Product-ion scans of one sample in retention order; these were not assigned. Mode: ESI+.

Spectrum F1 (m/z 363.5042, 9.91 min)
strong (>30%): 345.2629 327.2764 309.2365 297.2336 267.2304
medium (5-30%): 315.2759 299.1880 291.2166 285.2507 281.2231 279.2409 273.2162 269.2501 263.2339 253.2892 251.2488 249.2854 247.2029 239.2454 225.2218 223.2571 215.2469 213.2143 211.2229 209.2305 199.2368 197.1604 195.1404 187.1547 185.1623 175.1811 173.2101 171.1926 157.1748 155.1702 143.1896

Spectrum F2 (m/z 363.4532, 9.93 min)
strong (>30%): 345.2762 327.2777 309.2628 291.2394 269.2715 267.2107
medium (5-30%): 317.2119 315.3230 297.2401 285.2878 281.2632 279.2155 273.2669 263.2767 261.2134 253.2985 251.2629 249.2148 243.2459 241.2116 237.2182 223.2355 221.2069 213.2085 197.1592 195.1668 189.2379 185.1526 183.1881 181.1792 173.1513 135.1455 121.1538
weak (<5%): 265.2227 229.2672 209.2426

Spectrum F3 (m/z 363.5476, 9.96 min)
strong (>30%): 345.2639 327.2672 309.2506 297.2391 281.2715 267.2819
medium (5-30%): 315.2437 299.3090 291.1870 279.2271 271.3045 253.2056 249.2071 247.2031 241.2290 239.2763 227.1945 225.1648 223.2675 221.1775 215.2552 209.1936 206.9921 197.2286 185.1803 175.1841 171.1368 155.1807 119.1453
weak (<5%): 310.1893 263.1891 235.2752 231.2162 163.1685 137.0544 131.1147

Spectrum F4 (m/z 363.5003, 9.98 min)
strong (>30%): 345.2690 327.2742 309.2404 297.2322 291.2329 281.2869 267.2794 249.2891
medium (5-30%): 328.2109 315.2949 299.3204 292.1483 283.2838 279.2579 273.2305 269.2686 251.2514 245.2146 243.2305 241.2478 239.2821 233.2254 225.2635 223.1431 215.1424 209.2394 207.1421 201.1975 199.1824 189.2025 187.1305 185.1435 183.1353 175.2172 163.0563 149.1570

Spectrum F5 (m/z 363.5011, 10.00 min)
strong (>30%): 345.2782 327.2447 309.2251 297.2353 267.2221
medium (5-30%): 299.2603 291.3062 285.2986 281.2303 279.3199 269.2947 268.2459 263.2581 255.2418 251.1952 249.2155 247.3044 244.1795 235.1850 225.2433 223.2302 221.2185 221.0166 219.2731 215.2334 209.1665 207.2418 195.2096 187.1729 181.1679 171.1573 155.1970 145.0858
weak (<5%): 211.1883 197.0965 193.1806

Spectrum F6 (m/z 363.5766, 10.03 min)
strong (>30%): 345.2712 327.2559 309.2410 287.2894 281.2809 279.2984 267.2627
medium (5-30%): 328.3044 315.3335 297.2522 285.2106 283.1791 273.0233 265.1999 253.1886 251.2379 249.2997 249.1188 243.2420 235.0914 227.1556 226.2731 225.1323 223.2402 213.1786 211.2002 209.2088 207.1168 201.0857 197.0862 193.2417 191.1760 167.1520 159.1483 157.1165 147.1630

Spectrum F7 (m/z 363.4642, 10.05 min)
strong (>30%): 345.2896 327.4004 327.2328 309.2844 281.2596 269.2513 251.2206
medium (5-30%): 346.2417 315.1485 299.1481 297.2358 291.3488 285.1491 267.2128 263.2782 261.2223 252.2108 249.2361 245.3051 241.1172 237.2420 231.1168 229.1486 225.0855 223.1896 211.2106 199.1795 193.2415 185.0547 175.1515 173.1490 163.1485 161.1168 149.1036 137.0854
weak (<5%): 197.1188

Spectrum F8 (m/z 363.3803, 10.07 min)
strong (>30%): 345.2341 327.2962 309.2667 297.2858 281.2028 267.2625 249.2248
medium (5-30%): 315.3095 291.1850 279.3199 279.1229 273.2901 269.1169 263.1815 257.1898 251.3011 243.2249 241.2284 239.2732 229.0735 227.2017 225.2864 223.1967 217.2419 215.0551 211.2655 207.1360 201.1459 197.1928 185.1147 183.1638 179.1169 171.1709 167.1446 135.1713 121.1473

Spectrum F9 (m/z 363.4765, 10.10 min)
strong (>30%): 345.2414 327.2553 309.2515 297.2866 281.2772 273.2288 269.2127 267.1998 251.2492 249.2055
medium (5-30%): 315.2212 310.3044 291.2816 285.2966 283.1817 279.2335 275.1280 263.2407 254.2730 253.2030 235.1530 231.1222 227.2008 225.2508 223.2106 215.1482 213.2332 201.2515 199.2108 197.1400 187.1204 183.2378 173.1771 155.0541 147.1895 121.1445

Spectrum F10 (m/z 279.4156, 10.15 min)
strong (>30%): 219.1159 205.0572 149.1185
medium (5-30%): 205.2321 201.1301 159.1793
weak (<5%): 261.3063 261.0353 223.0859 215.1796 193.2106 137.1477 135.1573

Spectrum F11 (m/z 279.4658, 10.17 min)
strong (>30%): 219.1292 205.1419 149.1308
medium (5-30%): 201.1303
weak (<5%): 217.1664 199.1484 173.1596

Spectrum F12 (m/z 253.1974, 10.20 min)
strong (>30%): 235.2024 217.1884
medium (5-30%): 207.2393 193.2344 191.2457 189.1760
weak (<5%): 220.2732 216.2421 211.2106 199.2419 153.1564 147.1432

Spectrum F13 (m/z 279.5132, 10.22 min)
strong (>30%): 219.1197 205.1124 149.1298
medium (5-30%): 201.1366
weak (<5%): 243.1795 223.1225 187.1482 167.1458 150.1791

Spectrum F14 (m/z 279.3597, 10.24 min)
strong (>30%): 219.1441 205.1617 201.1363 149.1411
medium (5-30%): 261.2680 243.2563
weak (<5%): 233.0542 191.1484 188.9922 161.1482

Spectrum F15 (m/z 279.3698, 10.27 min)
strong (>30%): 219.1224 205.1676 149.1360
medium (5-30%): 261.2327 243.1356 221.1214 201.1841
weak (<5%): 260.3044 223.1221 193.2107

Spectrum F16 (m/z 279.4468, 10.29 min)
strong (>30%): 219.1358 205.1353 149.1251
medium (5-30%): 261.2189 233.1458 201.1120
weak (<5%): 221.1481 220.0687 216.1795 207.2107 191.1750 187.1929 181.0332 175.1797 173.1171 169.1447

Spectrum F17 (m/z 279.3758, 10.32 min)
strong (>30%): 219.1505 149.1269
medium (5-30%): 261.2020 205.0432 201.1232
weak (<5%): 260.2110 251.0854 167.1167

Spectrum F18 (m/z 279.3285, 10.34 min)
strong (>30%): 219.1061 149.1219
medium (5-30%): 261.1773 243.2312 205.1059 201.1132 191.2221
weak (<5%): 233.0858 195.1485 168.1794 167.1746

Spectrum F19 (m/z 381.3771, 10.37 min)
strong (>30%): 243.1848 219.2162 203.2609 201.2310
medium (5-30%): 363.2269 345.3329 309.2983 261.2396 225.1310 221.1022 215.1852 199.1794 197.1828 173.1497 161.1960 159.1803
weak (<5%): 351.2895 257.1783 247.1385 233.1880 217.1851 205.0870 193.1481 191.1791 187.1396 181.1815 143.1426 131.1713 105.1348

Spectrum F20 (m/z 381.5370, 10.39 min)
strong (>30%): 219.2696 201.2380
medium (5-30%): 363.3004 309.2582 261.2071 243.1528 217.1949 215.1952 197.1600 181.1329 175.1922 161.1993
weak (<5%): 351.2535 327.2422 279.1796 275.1715 229.2109 225.0682 213.0717 205.0928 187.1625 163.1482 157.1965 151.1795 131.0692

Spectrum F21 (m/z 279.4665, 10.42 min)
strong (>30%): 219.1074 205.1335 149.1115
medium (5-30%): 218.1795 201.0360
weak (<5%): 262.0857 261.1044 243.2294 215.1204

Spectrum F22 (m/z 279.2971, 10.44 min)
strong (>30%): 219.1765 205.1418 149.1254
medium (5-30%): 261.1483 243.2422 223.1488 201.0896 169.1217 158.9920
weak (<5%): 256.0856 251.1788 167.1478 148.0541

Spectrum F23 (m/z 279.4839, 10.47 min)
strong (>30%): 219.1402 205.1324 149.1182
medium (5-30%): 201.1530
weak (<5%): 244.1983 223.2035 202.2105 190.9607 181.1481 167.0716 145.1795

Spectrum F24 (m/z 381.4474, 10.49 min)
strong (>30%): 261.2045 243.1764 215.2144 201.2513
medium (5-30%): 363.2978 363.0212 345.1631 331.1171 327.2170 309.3014 279.2620 275.1881 247.2815 225.1205 219.2067 207.2108 205.1991 203.2411 199.1758 197.0813 187.2309 181.1611 177.1171 171.1505 169.2097 163.1116 161.1449 147.1637 145.1658 131.1637
weak (<5%): 319.3046 283.1959 259.2729 257.0962 233.2746 183.0821

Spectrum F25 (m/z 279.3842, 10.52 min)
strong (>30%): 219.1378 149.1312
medium (5-30%): 261.1637 223.1142 217.2315 205.1300 204.8201 201.1371
weak (<5%): 243.0594 107.1481

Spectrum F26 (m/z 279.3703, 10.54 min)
strong (>30%): 219.1259 205.1354 149.1415
medium (5-30%): 223.2300 201.1336 128.1482
weak (<5%): 270.7105

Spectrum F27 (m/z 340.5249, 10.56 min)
strong (>30%): 322.2842
medium (5-30%): 217.2281 189.2418
weak (<5%): 304.2579 235.2583 199.1774

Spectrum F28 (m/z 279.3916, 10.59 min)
strong (>30%): 219.1384 205.1656 149.1481
medium (5-30%): 217.2330 201.1488
weak (<5%): 243.3044 191.2103 135.1797

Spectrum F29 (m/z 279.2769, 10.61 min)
strong (>30%): 219.1366 205.1550 149.1058
medium (5-30%): 223.1939 201.1727
weak (<5%): 264.3044 261.2709 260.2422 243.1004 236.1796 220.2424 190.0857 167.1168

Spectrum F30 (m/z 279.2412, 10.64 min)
strong (>30%): 219.1214 205.1635 149.1122
medium (5-30%): 201.1322 191.1723 171.0857
weak (<5%): 232.1795 204.2395 173.1508 163.1483 121.0858

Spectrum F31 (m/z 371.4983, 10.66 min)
strong (>30%): 147.1199 129.1710
medium (5-30%): 309.3671 259.2090 241.1367
weak (<5%): 355.1441 353.4317 353.1200 317.3668 299.3223 261.1482 179.2108 177.0860 143.1168

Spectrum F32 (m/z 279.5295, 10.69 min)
strong (>30%): 219.1277 205.1658 149.1191
medium (5-30%): 261.2314 243.0918 201.0996
weak (<5%): 243.2925 223.1479 191.1794 167.0549

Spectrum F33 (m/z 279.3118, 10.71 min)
strong (>30%): 219.1278 205.1064 149.1281
medium (5-30%): 261.1684 243.2979
weak (<5%): 260.2108 223.0546 201.1537 200.9815 191.1465 187.1793 167.0544 151.0857

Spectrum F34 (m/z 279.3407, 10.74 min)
strong (>30%): 219.1074 205.1013 149.1212
medium (5-30%): 261.1995 201.0465
weak (<5%): 223.1796 215.1795 207.2417 201.2460 191.1481

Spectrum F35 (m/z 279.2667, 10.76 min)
strong (>30%): 219.1169 205.1175 149.1063
medium (5-30%): 201.1639
weak (<5%): 261.1738 260.2729 243.2418 221.2420 195.2106 191.1779 183.2106

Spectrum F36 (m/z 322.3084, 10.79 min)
strong (>30%): 217.2372 199.2202 189.2234
medium (5-30%): 304.2882 276.3264 235.2288 161.1911 157.1833
weak (<5%): 303.2772 240.2239 226.1953 173.1254 145.1581

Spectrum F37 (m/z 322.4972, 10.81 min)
strong (>30%): 217.2124 199.2100 189.2385
medium (5-30%): 304.2876 240.2123 235.2509
weak (<5%): 276.1874 157.1756 143.1818 135.0866 123.1173

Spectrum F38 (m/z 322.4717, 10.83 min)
strong (>30%): 217.2218
medium (5-30%): 304.2622 276.2692 235.1914 199.2221 175.2046 171.2034
weak (<5%): 286.3363 274.1482 240.2411 218.2106 170.2110

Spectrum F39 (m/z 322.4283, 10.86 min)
strong (>30%): 217.2451 189.2412
medium (5-30%): 304.2197 235.2409 226.1347 147.1492
weak (<5%): 276.3149 254.1479 240.1535 175.2024 171.1391 161.0994 157.1981 135.0431 131.1479 119.1480

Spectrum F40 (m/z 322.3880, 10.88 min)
strong (>30%): 217.2444 199.2072 189.2419
medium (5-30%): 304.2310 276.3226 240.2563 235.1289 159.2027 143.1629 142.1795 123.1483
weak (<5%): 286.2733 235.2888 226.1930 171.0229

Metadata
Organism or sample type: Chlosyne lacinia
Extract: methanol:water 7:3
Method: positive mode, ion trap
Material: feces
Study: C.lacinia e T. diversifolia
